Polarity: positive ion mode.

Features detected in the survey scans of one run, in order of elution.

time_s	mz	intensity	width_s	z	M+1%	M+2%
8	114.069	1.0e1	3	-	-	-
8	139.959	1.3e1	6	-	-	-
9	112.956	1.5e1	8	-	-	-
10	117.931	1.7e1	5	-	-	-
11	143.958	1.9e1	8	-	-	-
11	241.886	1.1e1	3	-	-	-
13	145.930	2.8e1	15	-	-	-
18	114.966	1.6e1	2	-	-	-
19	135.943	1.1e1	3	-	-	-
22	154.965	1.0e1	5	-	-	-
24	112.958	1.5e1	6	-	-	-
24	158.005	1.1e1	3	-	-	-
25	117.934	2.4e1	3	-	-	-
26	135.940	1.0e1	5	-	-	-
27	186.956	3.7e1	13	-	-	-
28	143.958	2.2e1	13	-	-	-
29	128.952	4.2e1	6	-	-	-
31	186.954	3.1e1	4	-	-	-
31	112.962	1.2e1	7	-	-	-
31	143.961	1.9e1	5	-	-	-
32	117.934	1.8e1	7	-	-	-
32	258.885	1.4e1	4	-	-	-
32	158.007	1.0e1	4	-	-	-
33	118.942	1.2e1	6	-	-	-
37	143.957	2.3e1	7	-	-	-
38	142.962	1.2e1	6	-	-	-
39	135.947	1.4e1	4	-	-	-
39	117.939	1.6e1	6	-	-	-
40	128.950	4.0e1	10	-	-	-
40	145.930	3.4e1	7	-	-	-
41	146.166	3.9e1	4	-	-	-
41	129.138	1.1e1	3	-	-	-
42	611.880	6.2e1	3	-	-	-
42	185.961	4.7e1	3	-	-	-
42	529.870	4.6e1	3	-	-	-
42	298.938	4.4e1	3	-	-	-
42	585.883	3.8e1	3	-	-	-
42	132.999	3.1e1	4	-	-	-
42	568.841	2.5e1	2	-	-	-
42	843.807	2.1e1	2	-	-	-
42	598.817	1.4e1	2	-	-	-
43	214.914	6.5e1	4	-	-	-
43	498.903	6.5e1	4	-	-	-
43	496.893	5.5e1	4	-	-	-
43	450.898	5.4e1	3	-	-	-
43	754.852	5.3e1	3	-	-	-
43	441.872	5.1e1	3	-	-	-
43	702.780	5.0e1	3	-	-	-
43	451.903	4.2e1	3	-	-	-
43	868.824	3.8e1	4	-	-	-
43	582.882	3.6e1	3	-	-	-
43	130.019	3.2e1	4	-	-	-
43	115.989	2.9e1	3	-	-	-
43	387.908	2.6e1	3	-	-	-
43	149.951	2.5e1	3	-	-	-
43	752.859	2.5e1	4	-	-	-
43	110.315	2.3e1	3	-	-	-
43	875.781	1.4e1	4	-	-	-
43	897.800	1.2e1	4	-	-	-
43	755.825	6.3e1	3	1	69	-
43	256.942	5.1e1	4	-	-	-
43	301.895	4.3e1	4	-	-	-
43	445.828	4.2e1	3	-	-	-
43	703.792	3.7e1	4	-	-	-
43	726.851	3.2e1	2	-	-	-
43	681.807	2.6e1	4	-	-	-
43	116.987	2.3e1	2	-	-	-
44	263.935	3.7e1	3	-	-	-
44	100.024	3.7e1	4	-	-	-
44	117.950	1.6e1	4	-	-	-
47	1224.365	6.1e1	2	-	-	-
48	1148.367	5.7e1	2	-	-	-
50	133.060	5.9e1	3	-	-	-
50	134.043	6.8e1	3	-	-	-
51	120.064	6.5e1	4	-	-	-
51	176.889	2.8e1	4	-	-	-
52	177.061	5.2e1	2	-	-	-
52	203.052	3.1e1	4	-	-	-
54	159.049	4.4e1	3	-	-	-
54	305.137	2.6e1	5	-	-	-
55	111.041	4.6e1	2	-	-	-
56	885.237	6.5e1	2	-	-	-
56	1227.358	6.1e1	2	-	-	-
57	883.244	5.9e1	2	-	-	-
57	271.078	5.7e1	3	-	-	-
57	112.050	4.8e1	3	-	-	-
57	109.026	4.4e1	3	-	-	-
57	618.232	5.6e1	2	-	-	-
57	134.045	4.7e1	4	-	-	-
57	475.170	3.3e1	3	-	-	-
58	396.031	6.8e1	5	-	-	-
58	576.091	6.8e1	4	-	-	-
58	366.109	6.3e1	6	-	-	-
58	558.087	5.3e1	4	-	-	-
58	133.060	3.5e1	4	-	-	-
58	776.104	5.1e1	4	-	-	-
58	673.172	4.5e1	6	-	-	-
58	799.125	3.7e1	3	-	-	-
58	807.175	2.4e1	4	-	-	-
59	797.125	6.6e1	3	-	-	-
59	1201.209	5.3e1	3	-	-	-
59	275.989	4.4e1	5	-	-	-
59	1239.192	3.0e1	3	-	-	-
59	553.045	4.9e1	4	-	-	-
59	275.994	4.2e1	8	-	-	-
60	455.010	3.2e1	4	-	-	-
60	509.025	2.3e1	3	-	-	-
60	995.032	2.0e1	4	-	-	-
61	460.202	5.1e1	3	-	-	-
61	348.071	4.8e1	10	-	-	-
61	293.061	2.1e1	4	-	-	-
61	102.053	1.6e1	7	-	-	-
62	174.892	2.4e1	6	-	-	-
62	116.063	1.3e1	3	-	-	-
62	212.834	1.1e1	5	-	-	-
63	113.960	1.4e1	4	-	-	-
64	116.069	1.4e1	4	-	-	-
64	210.930	1.6e1	5	-	-	-
65	185.006	5.2e1	5	-	-	-
65	324.012	1.8e1	3	-	-	-
65	113.965	1.7e1	5	-	-	-
66	141.956	1.7e1	9	-	-	-
66	286.916	1.4e1	5	-	-	-
66	322.964	3.1e1	9	-	-	-
66	157.011	2.3e1	3	-	-	-
67	368.005	1.4e1	4	-	-	-
67	277.027	3.4e1	3	-	-	-
67	219.102	1.1e1	6	-	-	-
68	365.101	2.8e1	4	-	-	-
68	325.042	3.4e1	4	-	-	-
68	139.037	2.4e1	5	-	-	-
69	205.951	2.2e1	6	-	-	-
71	128.954	2.1e1	4	-	-	-
72	276.121	2.5e1	3	-	-	-
73	396.033	3.2e1	3	-	-	-
73	516.993	1.0e1	3	-	-	-
73	152.058	1.8e1	4	-	-	-
74	141.958	4.3e1	14	-	-	-
74	365.105	2.2e1	7	-	-	-
74	495.009	2.0e1	6	-	-	-
74	133.057	1.1e1	4	-	-	-
74	275.988	2.6e1	8	-	-	-
74	113.964	2.5e1	15	-	-	-
74	130.966	1.9e1	11	-	-	-
75	158.963	2.9e1	5	-	-	-
75	136.057	2.1e1	3	-	-	-
75	152.056	4.9e1	3	-	-	-
75	314.971	1.6e1	10	-	-	-
77	145.961	1.9e1	3	-	-	-
77	127.036	1.5e1	10	-	-	-
78	116.070	1.2e1	9	-	-	-
79	139.045	3.7e1	4	-	-	-
79	148.062	3.1e1	6	-	-	-
80	285.952	1.7e1	3	-	-	-
80	150.053	2.9e1	4	-	-	-
80	170.006	1.4e1	4	-	-	-
80	186.017	1.0e1	4	-	-	-
81	113.022	4.5e1	7	-	-	-
81	143.031	3.2e1	7	-	-	-
81	228.048	1.6e1	3	-	-	-
82	141.953	2.9e1	5	-	-	-
82	431.956	2.2e1	3	-	-	-
82	283.951	1.6e1	2	-	-	-
84	431.966	2.5e1	3	-	-	-
84	314.966	2.5e1	3	-	-	-
84	271.968	1.4e1	4	-	-	-
84	246.980	3.2e1	6	-	-	-
84	131.034	2.3e1	5	-	-	-
85	175.023	4.2e1	3	-	-	-
85	191.017	3.1e1	4	-	-	-
85	123.054	2.5e1	6	-	-	-
85	487.961	1.0e1	5	-	-	-
85	401.944	4.3e1	3	-	-	-
85	104.055	3.4e1	4	-	-	-
85	145.013	2.1e1	4	-	-	-
85	369.971	1.5e1	2	-	-	-
86	102.053	1.9e1	2	-	-	-
88	443.958	1.5e1	4	-	-	-
88	158.960	2.2e1	3	-	-	-
88	187.021	2.2e1	5	-	-	-
89	143.030	6.5e1	3	1	9	-
89	461.971	6.2e1	3	-	-	-
89	228.046	4.6e1	5	-	-	-
89	185.006	3.4e1	3	-	-	-
89	445.953	1.7e1	6	-	-	-
89	222.058	6.7e1	4	1	14	-
89	227.011	6.3e1	3	-	-	-
90	442.969	3.2e1	3	-	-	-
90	193.033	2.5e1	3	-	-	-
90	458.970	1.3e1	3	-	-	-
90	189.122	5.5e1	2	-	-	-
90	147.028	5.4e1	2	-	-	-
90	643.167	5.1e1	5	1	26	-
90	409.015	4.8e1	4	-	-	-
90	187.108	3.6e1	3	-	-	-
90	514.126	3.2e1	7	-	-	-
90	148.058	2.0e1	7	-	-	-
91	643.153	4.1e1	4	-	-	-
91	568.135	3.7e1	5	-	-	-
91	682.902	2.4e1	3	-	-	-
91	293.575	1.8e1	6	-	-	-
91	406.147	4.7e1	3	-	-	-
91	130.046	4.5e1	4	-	-	-
91	215.012	4.5e1	5	-	-	-
91	568.126	3.4e1	3	-	-	-
91	391.976	3.2e1	4	-	-	-
92	263.957	3.2e1	5	-	-	-
92	287.983	2.4e1	5	-	-	-
93	187.102	2.7e1	5	-	-	-
93	381.078	3.0e1	9	-	-	-
93	128.950	2.5e1	25	-	-	-
94	256.130	4.6e1	5	-	-	-
95	130.966	2.3e1	6	-	-	-
96	158.958	3.5e1	3	-	-	-
96	141.960	5.7e1	6	-	-	-
96	113.963	2.5e1	5	-	-	-
97	113.966	2.0e1	4	-	-	-
97	213.947	1.2e1	5	-	-	-
98	170.078	3.6e1	6	-	-	-
98	211.962	2.9e1	3	-	-	-
98	154.970	1.0e1	3	-	-	-
100	113.962	2.6e1	5	-	-	-
101	643.163	3.1e1	3	1	29	-
101	121.065	2.4e1	4	-	-	-
101	127.037	2.7e1	5	-	-	-
101	337.090	1.2e1	5	-	-	-
102	305.968	1.7e1	3	-	-	-
102	111.003	1.1e1	4	-	-	-
102	143.961	1.3e1	10	-	-	-
102	117.931	1.0e1	7	-	-	-
103	124.048	4.4e1	7	-	-	-
103	115.037	1.1e1	3	-	-	-
103	101.022	1.0e1	4	-	-	-
104	349.960	1.1e1	5	-	-	-
105	128.954	2.7e1	4	-	-	-
105	145.926	1.4e1	3	-	-	-
105	381.083	1.2e1	5	-	-	-
107	141.957	6.3e1	16	-	-	-
108	158.961	5.0e1	21	-	-	-
108	313.569	1.7e1	5	-	-	-
108	556.125	1.0e1	3	-	-	-
109	337.089	1.2e1	4	-	-	-
110	277.065	2.2e1	5	-	-	-
111	113.962	3.3e1	13	-	-	-
112	538.126	3.3e1	5	-	-	-
112	148.055	1.5e1	5	-	-	-
113	666.068	5.0e1	4	-	-	-
113	219.130	3.5e1	4	-	-	-
113	275.564	2.5e1	2	-	-	-
113	217.952	2.2e1	6	-	-	-
114	229.150	4.6e1	8	-	-	-
114	241.154	3.7e1	6	-	-	-
115	159.025	1.1e1	7	-	-	-
115	184.989	1.4e1	6	-	-	-
116	141.954	4.3e1	4	-	-	-
116	169.010	4.7e1	5	-	-	-
116	145.014	2.7e1	4	-	-	-
119	241.154	3.5e1	3	-	-	-
119	111.019	1.0e1	4	-	-	-
120	219.128	3.6e1	3	-	-	-
120	186.954	1.8e1	7	-	-	-
120	158.958	5.5e1	5	-	-	-
121	229.155	3.2e1	5	-	-	-
122	116.070	3.3e1	6	-	-	-
123	133.104	6.6e1	3	-	-	-
123	136.064	1.5e1	5	-	-	-
125	128.948	3.3e1	8	-	-	-
125	113.961	4.3e1	14	-	-	-
125	241.151	2.3e1	8	-	-	-
125	145.924	1.2e1	5	-	-	-
127	246.141	3.1e1	3	-	-	-
127	156.972	1.0e1	5	-	-	-
128	186.957	1.8e1	4	-	-	-
129	132.098	1.7e1	4	-	-	-
129	117.932	1.3e1	4	-	-	-
130	230.153	1.6e1	3	-	-	-
130	130.965	4.3e1	10	-	-	-
130	111.018	1.0e1	7	-	-	-
132	568.152	4.1e1	4	-	-	-
132	111.022	1.4e1	5	-	-	-
133	420.103	3.4e1	3	-	-	-
133	114.972	1.3e1	11	-	-	-
133	150.055	6.4e1	5	-	-	-
134	158.003	1.3e1	5	-	-	-
136	111.019	1.5e1	4	-	-	-
136	141.956	3.9e1	6	-	-	-
137	143.958	1.3e1	4	-	-	-
137	128.951	4.3e1	21	-	-	-
138	130.967	3.5e1	4	-	-	-
138	268.101	1.2e1	8	-	-	-
139	538.120	3.4e1	2	-	-	-
139	203.056	1.7e1	3	-	-	-
140	189.122	3.7e1	2	-	-	-
140	388.215	3.1e1	3	-	-	-
141	141.959	3.9e1	12	-	-	-
141	186.954	3.0e1	11	-	-	-
142	120.075	1.1e1	3	-	-	-
143	182.979	1.5e1	3	-	-	-
144	217.153	6.2e1	3	-	-	-
145	215.137	1.5e1	6	-	-	-
145	115.958	1.2e1	4	-	-	-
146	111.017	1.7e1	13	-	-	-
146	117.935	1.3e1	7	-	-	-
148	130.965	5.2e1	17	-	-	-
148	187.057	2.6e1	3	-	-	-
148	100.508	1.2e1	4	-	-	-
149	128.952	4.3e1	4	-	-	-
149	114.971	1.5e1	6	-	-	-
149	112.960	1.0e1	5	-	-	-
150	215.142	1.0e1	5	-	-	-
150	202.950	1.0e1	5	-	-	-
151	247.965	5.6e1	2	-	-	-
151	171.025	4.5e1	3	-	-	-
151	286.166	2.7e1	4	-	-	-
151	161.962	2.0e1	4	-	-	-
151	186.954	1.8e1	4	-	-	-
151	191.969	1.5e1	3	-	-	-
151	185.978	1.0e1	3	-	-	-
152	215.142	1.0e1	5	-	-	-
153	452.171	3.1e1	5	-	-	-
153	168.085	1.6e1	4	-	-	-
154	103.054	3.7e1	2	-	-	-
154	745.378	1.1e1	6	-	-	-
155	128.949	3.6e1	7	-	-	-
155	145.930	1.2e1	4	-	-	-
155	179.068	4.9e1	3	-	-	-
156	311.122	4.6e1	3	-	-	-
157	338.099	4.5e1	5	-	-	-
157	158.004	1.5e1	5	-	-	-
157	362.174	1.0e1	4	-	-	-
157	128.953	4.7e1	8	-	-	-
157	368.100	3.5e1	3	-	-	-
158	186.957	2.7e1	5	-	-	-
159	169.045	1.6e1	4	-	-	-
159	385.113	2.3e1	3	-	-	-
159	112.958	1.3e1	4	-	-	-
160	369.997	5.6e1	4	-	-	-
160	111.016	1.5e1	3	-	-	-
160	132.101	1.1e1	4	-	-	-
160	195.117	2.4e1	4	-	-	-
161	143.964	1.0e1	8	-	-	-
163	308.089	6.2e1	3	-	-	-
164	141.958	4.4e1	45	-	-	-
164	186.954	2.5e1	5	-	-	-
164	173.129	2.3e1	4	-	-	-
165	111.020	1.8e1	5	-	-	-
166	110.016	1.1e1	3	-	-	-
167	111.015	1.8e1	6	-	-	-
167	128.950	4.4e1	10	-	-	-
167	219.049	2.4e1	3	-	-	-
167	158.078	1.9e1	3	-	-	-
168	130.965	4.6e1	21	-	-	-
170	100.506	9.9e0	3	-	-	-
172	132.102	2.4e1	4	-	-	-
173	158.001	1.5e1	6	-	-	-
173	114.969	1.4e1	5	-	-	-
174	130.003	1.0e1	5	-	-	-
175	235.141	4.3e1	5	-	-	-
175	114.973	1.5e1	5	-	-	-
176	342.207	2.4e1	4	-	-	-
177	135.100	5.4e1	3	-	-	-
177	335.106	4.1e1	3	-	-	-
177	328.193	2.6e1	3	-	-	-
178	113.963	5.6e1	48	-	-	-
178	229.159	1.8e1	6	-	-	-
178	130.967	4.2e1	4	-	-	-
180	184.979	1.1e1	5	-	-	-
180	115.964	1.0e1	7	-	-	-
183	136.057	1.9e1	4	-	-	-
185	231.169	6.6e1	3	-	-	-
185	206.043	2.2e1	4	-	-	-
185	145.930	1.1e1	5	-	-	-
186	434.171	1.7e1	3	-	-	-
188	229.153	6.1e1	5	-	-	-
188	114.969	1.5e1	7	-	-	-
188	265.152	3.1e1	3	-	-	-
190	111.982	1.3e1	5	-	-	-
190	128.949	4.4e1	28	-	-	-
191	186.958	2.5e1	4	-	-	-
191	229.154	3.8e1	4	-	-	-
191	157.998	1.4e1	7	-	-	-
192	130.965	5.5e1	18	-	-	-
192	146.059	3.5e1	2	-	-	-
192	192.064	2.7e1	4	-	-	-
192	115.965	1.2e1	4	-	-	-
194	113.057	2.3e1	3	-	-	-
194	226.010	1.1e1	3	-	-	-
195	237.120	3.2e1	3	-	-	-
196	166.082	1.2e1	6	-	-	-
196	114.967	1.5e1	2	-	-	-
197	100.507	1.2e1	6	-	-	-
197	186.956	2.7e1	5	-	-	-
200	169.049	1.6e1	4	-	-	-
200	112.013	1.6e1	6	-	-	-
201	227.164	1.0e1	4	-	-	-
201	159.959	1.4e1	4	-	-	-
202	730.156	5.2e1	3	-	-	-
202	115.960	1.0e1	5	-	-	-
203	190.049	1.8e1	4	-	-	-
203	145.928	1.6e1	6	-	-	-
